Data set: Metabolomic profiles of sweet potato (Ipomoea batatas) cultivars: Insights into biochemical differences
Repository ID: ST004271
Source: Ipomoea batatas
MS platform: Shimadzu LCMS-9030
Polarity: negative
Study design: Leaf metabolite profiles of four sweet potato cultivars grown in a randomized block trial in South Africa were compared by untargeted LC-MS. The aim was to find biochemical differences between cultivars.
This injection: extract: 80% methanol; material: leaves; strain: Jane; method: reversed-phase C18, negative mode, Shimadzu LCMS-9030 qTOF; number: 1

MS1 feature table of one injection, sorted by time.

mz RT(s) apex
730.7401 33 1.2e3
814.7043 33 1.2e3
310.9274 33 1.2e3
695.7694 33 1.1e3
896.6719 33 9.5e2
614.7629 33 2.4e3
692.7676 33 2.4e3
394.8895 33 1.8e3
698.7246 33 1.6e3
226.9660 33 1.6e3
494.8247 33 1.5e3
700.7228 33 1.4e3
336.1301 33 1.4e3
598.7840 33 1.3e3
164.9348 33 1.2e3
782.6855 33 1.0e3
382.1361 33 3.3e3
416.8221 33 2.8e3
248.8975 33 2.3e3
332.8592 33 2.3e3
500.7836 33 1.8e3
418.8207 33 1.4e3
502.7801 33 1.3e3
662.7476 33 1.3e3
584.7452 33 1.2e3
684.7394 33 1.2e3
496.8241 33 1.0e3
766.7106 33 9.9e2
296.8823 33 3.1e3
400.8334 33 2.2e3
302.8394 33 2.0e3
578.7866 33 1.3e3
668.7072 33 1.0e3
386.8038 34 1.3e3
464.8065 34 1.2e3
232.9113 34 9.8e2
401.0171 34 2.3e3
180.9233 34 1.6e3
286.8541 34 1.4e3
316.8718 34 1.3e3
